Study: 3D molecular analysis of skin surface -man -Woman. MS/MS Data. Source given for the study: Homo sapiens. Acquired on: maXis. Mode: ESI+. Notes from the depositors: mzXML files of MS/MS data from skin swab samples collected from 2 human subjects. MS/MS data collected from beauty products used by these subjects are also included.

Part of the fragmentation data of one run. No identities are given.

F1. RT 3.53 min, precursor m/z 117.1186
# mass/charge  RA
98.960  999
115.091  738

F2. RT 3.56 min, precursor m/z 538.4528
# mass/charge  RA
82.051  681
95.014  409
103.041  670
177.109  545
197.081  534
219.076  477
221.140  784
243.151  681
244.151  432
253.149  568
265.167  557
277.042  568
279.109  613
283.173  454
287.181  647
294.050  511
297.204  602
305.153  454
309.685  534
340.195  579
347.234  568
354.715  568
417.240  420
449.274  613
454.022  466
469.314  443
480.488  999
510.514  591
519.300  443
520.140  443
520.307  432
527.302  647
530.194  477
535.324  647
535.545  704
536.807  704

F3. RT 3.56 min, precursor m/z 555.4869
# mass/charge  RA
117.031  422
133.086  504
188.107  587
207.107  357
238.157  385
290.940  367
293.068  376
301.076  394
313.097  339
327.130  394
331.792  403
334.207  376
346.140  339
351.100  394
374.230  422
381.222  376
383.740  458
388.400  412
429.118  339
430.133  458
431.041  467
455.992  394
473.102  513
480.283  541
491.194  348
513.923  348
521.347  348
527.293  513
538.648  385
546.838  412
547.337  843
548.851  449
549.316  752
552.323  605
553.303  651
553.333  999

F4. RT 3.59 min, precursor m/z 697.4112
# mass/charge  RA
119.048  609
127.007  562
141.101  578
151.044  796
167.066  593
181.044  546
195.102  562
199.058  796
221.044  828
254.960  718
315.125  609
373.184  749
429.147  624
441.242  546
457.651  593
471.252  656
475.191  593
487.246  999
505.612  687
519.128  921
564.833  656
576.192  624
593.679  671
600.237  593
614.201  843
617.524  796
624.625  562
625.734  546
638.209  718
640.392  562
644.801  702
663.379  546
669.868  531
677.392  578
681.188  656
682.248  593

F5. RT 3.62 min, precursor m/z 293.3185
# mass/charge  RA
81.073  65
94.074  413
98.097  348
132.964  271
150.060  510
154.959  478
160.135  999
161.139  434
165.002  423
177.127  445
197.151  326
206.178  261
207.056  478
207.165  109
219.064  358
228.983  271
233.145  434
235.051  543
264.128  586
265.082  391
273.046  478
273.219  413
274.096  163
275.135  554
276.066  109
286.902  423

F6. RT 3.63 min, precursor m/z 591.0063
# mass/charge  RA
133.080  678
178.112  654
199.125  727
203.126  506
210.116  666
232.128  654
272.093  567
301.176  518
307.151  456
313.031  555
331.154  506
331.178  592
336.087  444
340.739  814
344.067  678
344.109  493
347.252  493
357.140  617
367.166  518
387.099  542
417.147  555
439.122  493
441.288  506
447.025  481
505.272  469
516.168  555
519.042  469
544.125  469
549.159  456
549.331  555
553.538  999
574.054  469
582.864  567
583.364  641
584.845  518
589.315  469

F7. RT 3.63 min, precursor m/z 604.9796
# mass/charge  RA
103.946  266
133.049  254
195.097  231
196.952  254
199.111  271
210.119  318
242.138  260
249.833  248
305.156  237
313.080  220
335.172  266
343.116  220
350.169  254
361.156  214
376.138  318
499.946  306
502.182  323
510.272  231
515.833  283
521.375  214
530.253  237
533.631  248
559.201  220
562.693  266
593.339  410
593.897  266
599.043  231
601.339  289
601.549  306
601.681  225
601.857  254
602.364  895
602.404  225
602.855  999
603.219  237
603.364  248

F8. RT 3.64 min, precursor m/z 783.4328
# mass/charge  RA
161.959  859
181.049  736
183.782  982
187.039  894
193.090  842
200.980  824
206.112  684
231.072  947
233.042  631
251.071  736
273.007  666
273.043  684
275.075  771
280.131  614
294.986  771
313.027  614
314.200  824
332.104  719
357.027  701
376.034  736
430.157  701
442.141  736
469.362  631
489.137  719
507.144  719
554.927  649
586.549  894
617.252  596
629.802  649
630.865  719
657.412  631
671.274  754
686.688  701
727.241  754
746.251  736
780.776  999

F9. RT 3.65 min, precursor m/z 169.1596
# mass/charge  RA
79.113  738
101.104  707
105.067  584
108.995  830
110.977  645
115.083  738
120.060  861
129.987  446
133.010  691
133.051  768
139.986  676
140.030  154
148.017  738
151.100  707
156.076  999

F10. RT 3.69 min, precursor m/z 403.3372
# mass/charge  RA
96.856  565
129.070  526
163.108  565
187.096  710
208.789  723
221.112  670
221.136  657
222.882  500
233.157  579
245.094  526
251.124  473
260.165  605
269.840  513
273.227  565
281.171  592
285.074  579
315.087  500
317.113  670
325.351  473
334.262  815
344.185  513
345.190  473
349.194  552
352.127  605
358.962  762
360.253  552
361.913  592
369.179  697
374.096  513
380.077  526
383.147  868
385.117  526
385.219  894
386.156  539
401.155  999
401.188  670

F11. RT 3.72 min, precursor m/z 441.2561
# mass/charge  RA
111.073  566
123.041  402
124.085  566
129.051  505
133.084  999
144.076  484
155.098  484
166.090  525
171.107  577
175.107  443
177.087  556
177.111  474
179.119  433
184.947  391
186.112  525
188.098  906
190.121  628
203.075  391
207.781  639
209.128  412
212.067  525
221.135  659
294.002  484
298.162  402
323.144  402
341.202  505
352.044  412
367.124  463
373.242  443
398.173  453
423.232  412
427.224  402
439.088  463
439.227  854

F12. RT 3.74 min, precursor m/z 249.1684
# mass/charge  RA
99.079  718
109.021  701
113.064  947
121.102  736
122.058  999
133.957  947
137.966  701
159.093  315
164.012  754
168.964  683
193.123  683
201.067  824
206.072  403
208.935  508
222.033  771
229.101  841
231.084  631
232.068  754
241.065  649

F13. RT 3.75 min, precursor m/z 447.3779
# mass/charge  RA
102.066  453
131.080  453
133.086  422
139.052  474
141.056  412
163.113  443
168.106  515
177.111  855
194.050  494
203.129  536
221.135  999
221.225  463
227.123  536
228.126  412
239.058  402
243.161  463
264.082  433
265.105  474
273.007  433
275.095  536
280.094  433
283.065  402
287.171  628
308.125  402
309.111  453
313.185  443
328.171  474
337.182  433
350.195  412
351.223  484
399.127  422
406.118  453
409.132  443
415.254  463
428.063  505
444.277  566

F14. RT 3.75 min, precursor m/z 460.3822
# mass/charge  RA
130.102  352
131.048  392
133.083  735
144.076  408
146.091  464
166.090  376
177.115  503
195.100  456
197.047  384
199.133  903
221.138  999
232.125  400
243.148  440
252.158  368
265.160  384
279.811  408
288.180  416
307.168  384
318.166  352
339.198  431
348.065  368
348.722  360
353.105  431
361.708  456
389.130  344
421.179  448
425.260  360
433.668  384
435.153  488
440.014  368
441.238  376
449.168  456
453.277  376
454.929  440
455.533  376
458.293  360

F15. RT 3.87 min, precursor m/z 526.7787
# mass/charge  RA
102.066  999
124.082  574
133.084  623
155.095  534
160.051  603
166.085  495
177.109  485
188.102  465
195.127  574
210.122  514
214.124  504
223.138  514
241.819  524
266.169  613
287.175  524
295.023  495
300.199  593
301.844  514
315.193  613
343.403  504
402.909  465
411.041  475
437.247  485
495.303  534
511.652  514
519.654  524
519.976  485
521.011  524
521.638  485
524.646  495
524.991  495
525.221  712

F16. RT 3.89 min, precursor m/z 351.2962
# mass/charge  RA
90.922  176
122.140  603
166.098  632
173.023  647
211.063  294
216.981  632
220.140  750
222.986  397
223.090  323
230.957  793
244.018  544
245.977  720
254.941  999
274.228  132
277.735  309
297.084  838
309.149  632
314.218  456
316.115  647
339.022  470
348.841  206
349.192  647

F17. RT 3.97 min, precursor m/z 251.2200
# mass/charge  RA
190.113  999
191.066  584
218.070  471
228.102  773
229.996  188
233.144  716
243.173  867
245.213  113
249.147  659

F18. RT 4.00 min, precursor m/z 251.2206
# mass/charge  RA
111.073  500
135.060  542
151.113  485
185.120  657
194.004  671
206.118  671
212.059  571
233.160  457
235.094  728
235.167  599
249.001  214
249.148  999

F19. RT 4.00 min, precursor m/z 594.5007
# mass/charge  RA
133.090  758
140.066  709
167.069  677
168.107  999
171.045  644
176.096  725
177.901  886
181.044  677
199.120  741
209.105  693
212.129  806
214.124  741
238.164  725
243.150  822
265.161  951
276.089  790
318.099  790
325.129  790
331.228  644
335.184  660
340.203  644
355.109  693
365.232  693
390.253  741
406.243  790
417.146  660
425.154  774
425.253  660
460.281  644
498.977  644
553.640  725
574.670  806
581.012  774
591.306  790
592.052  677
592.153  774

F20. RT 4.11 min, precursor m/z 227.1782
# mass/charge  RA
91.055  611
118.942  423
120.968  411
121.100  999
131.991  106
137.058  411
143.992  411
149.062  247
173.133  517
182.958  247
183.130  364
186.957  646
188.790  153
193.093  494
207.130  435
208.177  400
215.095  752

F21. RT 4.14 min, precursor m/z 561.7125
# mass/charge  RA
115.080  276
117.093  281
124.079  485
133.085  609
144.075  323
173.948  276
199.121  619
210.096  271
221.139  514
242.150  295
243.153  576
265.160  423
270.842  290
272.842  281
276.156  547
285.847  276
287.166  290
301.843  285
318.177  295
323.055  276
331.198  276
339.205  290
358.955  276
364.225  281
419.242  290
441.245  276
517.543  295
538.630  295
541.288  276
547.337  290
555.823  304
556.078  276
560.078  999

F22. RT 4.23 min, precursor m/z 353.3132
# mass/charge  RA
166.861  590
204.106  91
269.092  696
299.931  726
313.191  681
313.940  651
318.014  635
350.203  212
351.211  999

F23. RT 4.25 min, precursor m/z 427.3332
# mass/charge  RA
104.951  207
114.045  244
128.070  266
177.124  185
193.073  311
215.059  274
219.087  274
223.093  333
254.935  281
283.210  237
301.062  244
311.139  96
316.076  311
319.047  215
321.943  259
322.125  266
326.954  289
327.224  311
328.871  96
339.220  148
343.942  289
349.157  230
366.907  289
368.151  207
379.821  163
382.817  341
383.662  326
385.203  244
409.248  303
411.319  96
411.941  370
412.187  244
415.133  192
425.211  496
425.247  999

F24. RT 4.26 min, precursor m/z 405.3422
# mass/charge  RA
108.033  118
110.038  87
127.041  134
143.101  134
153.063  130
163.045  197
215.118  182
217.139  225
218.149  115
221.136  146
227.131  115
229.143  166
230.141  186
243.096  186
245.133  344
245.162  186
245.786  111
246.145  103
250.000  150
263.172  134
270.982  130
275.088  186
284.104  146
301.932  138
313.217  201
367.250  158
369.226  146
370.227  146
385.226  118
387.237  999
387.820  118
388.051  138
388.239  351
389.047  118
390.241  150
403.214  126

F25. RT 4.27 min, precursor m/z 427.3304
# mass/charge  RA
124.085  415
136.017  270
145.095  276
155.098  421
164.928  320
182.877  207
235.955  358
256.058  264
299.145  57
299.955  239
301.093  138
349.146  251
355.105  170
357.211  151
383.171  151
386.164  182
403.136  220
407.274  151
412.155  251
413.263  289
421.494  220
425.154  333
425.183  189
425.215  314
425.251  999
425.384  101
425.671  195
427.331  320

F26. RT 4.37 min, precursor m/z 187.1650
# mass/charge  RA
89.041  411
96.020  699
109.104  477
111.119  411
127.095  388
129.029  244
129.980  433
134.875  500
138.968  566
140.986  333
141.123  311
141.927  444
142.984  244
143.966  489
145.104  455
146.927  289
157.077  455
162.842  577
163.113  999
163.935  455
165.005  511
166.819  555
166.979  466
169.088  722
169.122  378
171.045  466
171.107  500
184.950  366

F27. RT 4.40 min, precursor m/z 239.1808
# mass/charge  RA
110.941  423
112.952  730
126.061  922
128.063  653
133.086  807
133.102  961
134.998  865
153.016  826
153.085  211
158.945  711
161.130  769
163.076  922
177.090  692
177.109  711
187.159  653
199.991  173
205.125  845
205.210  288
216.094  788
231.928  999
237.140  519

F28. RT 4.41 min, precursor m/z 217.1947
# mass/charge  RA
107.946  276
126.096  162
156.950  266
177.087  627
177.119  409
178.050  999
178.161  247
179.071  485
194.939  447
199.130  447
215.042  105
215.071  171

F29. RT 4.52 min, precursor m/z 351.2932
# mass/charge  RA
90.048  599
92.977  999
167.908  566
189.121  599
203.112  566
230.063  749
233.121  816
238.197  733
245.066  350
271.221  849
290.014  849
290.180  566
311.150  316
333.197  516
333.222  716
349.192  799

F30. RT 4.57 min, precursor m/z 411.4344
# mass/charge  RA
124.078  618
127.117  592
161.112  684
196.096  578
208.941  710
221.041  697
228.860  592
230.008  145
231.162  828
237.185  197
242.172  368
258.029  999
283.159  316
293.214  460
322.107  79
323.230  355
326.127  184
327.227  434
339.169  394
341.091  513
343.230  631
348.904  407
358.992  407
369.236  394
370.207  592
391.244  592
393.257  539
398.186  302
409.207  118
409.248  460

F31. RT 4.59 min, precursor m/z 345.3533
# mass/charge  RA
131.945  283
135.005  202
153.085  214
155.105  214
173.919  104
174.910  150
190.069  237
226.219  999
227.220  497
254.088  225
269.076  173
270.239  69
282.106  190
285.165  202
285.942  179
286.046  283
287.148  271
293.215  260
293.245  300
304.104  150
325.204  254
327.198  260
328.279  58
329.300  127

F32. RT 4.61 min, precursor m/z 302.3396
# mass/charge  RA
108.078  233
115.038  107
115.972  118
126.141  123
158.937  134
158.975  156
171.026  104
175.049  99
200.199  115
226.213  142
229.032  172
231.206  107
231.962  104
233.224  137
236.234  148
237.217  115
238.796  96
240.991  99
245.004  118
248.009  159
257.106  96
260.034  101
264.233  107
266.133  156
266.245  999
267.250  115
267.827  126
268.251  93
273.089  156
274.083  93
283.156  104
284.071  120
285.179  99
285.238  142
285.269  99
287.158  101

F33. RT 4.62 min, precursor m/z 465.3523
# mass/charge  RA
111.073  789
115.074  508
127.906  859
177.117  753
201.115  596
216.164  385
249.107  859
277.205  736
286.218  491
292.142  666
298.220  613
303.185  263
309.149  666
315.256  859
315.369  245
324.254  543
329.217  578
331.818  263
331.876  263
335.274  385
336.218  683
347.204  666
352.142  561
359.030  508
380.174  999
392.670  578
405.164  771
406.239  718
409.179  718
419.161  701
425.228  911
442.225  543
457.297  789
463.158  333
463.269  631
463.368  228

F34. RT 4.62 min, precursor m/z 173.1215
# mass/charge  RA
97.093  903
130.007  883
130.967  692
138.118  922
153.090  999
155.974  864
156.962  634
157.998  730
158.111  883
165.012  980

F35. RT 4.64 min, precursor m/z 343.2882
# mass/charge  RA
142.939  691
222.823  456
226.213  485
227.214  558
244.951  602
250.863  73
258.061  999
279.003  647
304.004  793
305.171  544
311.228  515
326.163  353
328.943  309

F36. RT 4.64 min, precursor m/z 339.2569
# mass/charge  RA
99.044  691
169.057  147
200.935  367
209.949  500
217.779  603
225.083  500
227.106  676
249.975  73
270.969  588
278.080  500
286.104  485
294.194  411
294.900  338
297.229  279
301.111  441
314.021  544
316.175  588
319.154  999
335.051  176
337.189  470
337.240  720

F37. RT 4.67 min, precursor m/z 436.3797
# mass/charge  RA
91.082  420
151.112  608
178.983  999
221.157  449
230.834  72
239.058  695
245.141  709
246.052  261
265.109  724
285.051  492
288.928  434
292.990  304
295.184  535
317.997  695
319.190  333
322.286  521
329.196  492
353.248  579
366.275  405
368.850  622
369.412  318
376.050  188
379.217  594
385.676  391
412.139  637
413.255  666
416.233  550
416.907  333
417.269  565
427.303  608
433.229  521
433.267  622
434.195  289
434.247  507

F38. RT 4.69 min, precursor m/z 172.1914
# mass/charge  RA
92.904  361
104.070  746
112.975  433
115.955  493
122.087  409
125.064  553
130.006  999
130.039  241
131.924  553
132.000  301
132.107  289
142.122  746
143.125  469
148.979  710
151.075  602
154.118  445
154.971  770
155.964  421
156.138  457
170.179  493

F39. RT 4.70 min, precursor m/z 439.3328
# mass/charge  RA
131.055  457
150.140  485
150.975  585
151.071  671
159.123  628
193.137  999
196.983  471
208.051  485
209.120  400
227.916  571
239.126  656
258.196  656
289.147  728
304.087  428
323.674  485
336.196  414
337.178  542
340.155  642
343.326  571
346.000  528
366.047  400
377.912  599
379.217  400
395.879  428
396.013  728
399.203  228
405.257  585
417.704  457
421.262  357
424.211  343
436.349  442
436.441  500
437.085  656
437.185  442
437.245  585
437.288  671

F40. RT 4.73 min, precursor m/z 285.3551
# mass/charge  RA
109.101  141
111.115  157
173.083  161
183.079  114
187.167  172
204.112  215
208.806  118
213.103  71
214.089  47
215.057  149
227.166  212
239.153  239
240.231  999
242.020  55
242.736  121
244.133  145
247.239  133
251.061  157
265.144  161
282.919  137
